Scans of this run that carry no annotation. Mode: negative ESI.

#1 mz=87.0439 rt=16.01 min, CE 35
<x>87.044 75.091 75.068 75.063 71.105 68.966</x>
<y>999 38 32 34 31 28</y>

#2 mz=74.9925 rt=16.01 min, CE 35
<x>74.993</x>
<y>999</y>

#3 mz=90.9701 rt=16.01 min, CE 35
<x>90.970 74.990 69.959 59.966 50.002</x>
<y>999 120 7 11 26</y>

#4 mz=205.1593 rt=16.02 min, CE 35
<x>205.160 189.128 76.990 74.993</x>
<y>999 7 6 11</y>

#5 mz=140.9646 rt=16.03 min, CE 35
<x>74.993 63.961</x>
<y>999 39</y>

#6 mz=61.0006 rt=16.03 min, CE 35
<x>60.992</x>
<y>999</y>

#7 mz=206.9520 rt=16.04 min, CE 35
<x>206.952 188.942 132.983 74.993</x>
<y>999 6 70 9</y>

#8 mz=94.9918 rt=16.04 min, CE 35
<x>94.992 76.969</x>
<y>134 999</y>

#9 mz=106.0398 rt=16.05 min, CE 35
<x>106.040 65.013 64.018 59.995</x>
<y>999 144 110 8</y>

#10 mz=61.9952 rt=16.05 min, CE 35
<x>61.995 61.987 60.992</x>
<y>326 999 6</y>

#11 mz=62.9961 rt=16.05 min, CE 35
<x>62.996 60.992</x>
<y>999 6</y>

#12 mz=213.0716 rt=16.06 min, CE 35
<x>157.015 156.012 149.116 148.113 147.100 146.097 142.004 141.001 137.046 136.043 93.053 92.049 66.965 65.968 64.969 63.961</x>
<y>108 74 569 67 349 44 223 161 85 134 175 144 35 65 999 492</y>

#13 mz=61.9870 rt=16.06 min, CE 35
<x>61.995 61.987 60.992</x>
<y>340 999 6</y>

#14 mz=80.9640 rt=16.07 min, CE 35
<x>80.964 72.057 65.013 64.018</x>
<y>999 6 117 36</y>

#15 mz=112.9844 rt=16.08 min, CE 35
<x>71.024 68.995</x>
<y>33 999</y>

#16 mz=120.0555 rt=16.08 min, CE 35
<x>120.056 94.992 93.008 79.029 71.994 69.092 65.997 65.013 61.987</x>
<y>999 69 28 47 17 19 16 18 21</y>

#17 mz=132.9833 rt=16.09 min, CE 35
<x>132.983 106.040 93.000 74.993 65.013</x>
<y>999 8 14 91 7</y>

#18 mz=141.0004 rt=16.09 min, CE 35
<x>141.001 75.993 74.993 63.961</x>
<y>43 37 999 47</y>

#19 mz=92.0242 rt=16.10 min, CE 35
<x>92.024 65.013 50.002</x>
<y>740 999 56</y>

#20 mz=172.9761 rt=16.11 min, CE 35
<x>172.976 154.959 154.947 146.035 133.984 132.983 132.056 119.024 91.029 90.970 74.993 65.013</x>
<y>892 91 112 51 35 999 98 37 34 105 486 38</y>

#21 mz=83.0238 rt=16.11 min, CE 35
<x>83.024 65.013</x>
<y>999 10</y>

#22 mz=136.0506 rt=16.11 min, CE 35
<x>136.051 118.040 113.880 109.040 106.040 96.922 96.032 94.113 80.062 75.994 67.029 65.013 63.961 58.090 51.016 50.076</x>
<y>999 338 161 241 354 154 445 153 157 171 333 157 231 139 167 134</y>

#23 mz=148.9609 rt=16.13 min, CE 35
<x>148.961 74.993</x>
<y>999 594</y>

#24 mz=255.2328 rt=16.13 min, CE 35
<x>255.233 250.940 242.922 241.935 241.923 229.944 229.932 228.944 228.933 215.954 215.943 207.949 195.957 194.958 172.975 74.993</x>
<y>999 12 15 16 33 8 9 16 22 6 13 19 6 8 8 25</y>

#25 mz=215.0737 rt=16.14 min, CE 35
<x>215.074 192.971 192.951 188.954 174.940 171.019 159.011 158.007 149.116 148.961 147.100 144.008 144.000 142.996 139.042 138.039 132.984 93.053 92.049 74.993 66.965 65.957 64.969</x>
<y>999 7 27 11 37 7 20 14 122 138 76 39 61 33 20 29 25 38 23 19 223 116 9</y>

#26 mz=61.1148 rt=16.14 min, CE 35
<x>60.992</x>
<y>999</y>

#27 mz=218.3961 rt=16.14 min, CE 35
<x>136.936 108.849 96.947 87.061 82.040</x>
<y>889 691 999 821 897</y>

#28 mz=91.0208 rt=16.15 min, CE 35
<x>91.021 84.872 74.990 59.966 50.002</x>
<y>191 64 999 89 234</y>

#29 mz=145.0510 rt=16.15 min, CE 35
<x>145.051 134.045 118.040 100.925 99.089</x>
<y>410 47 999 181 43</y>

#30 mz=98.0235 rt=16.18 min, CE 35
<x>98.024 83.973 78.109 67.960</x>
<y>999 31 29 26</y>

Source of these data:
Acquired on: Q Exactive
Material: standard mix of compounds in water
Method: HILIC negative mode DDA
Run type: standard
This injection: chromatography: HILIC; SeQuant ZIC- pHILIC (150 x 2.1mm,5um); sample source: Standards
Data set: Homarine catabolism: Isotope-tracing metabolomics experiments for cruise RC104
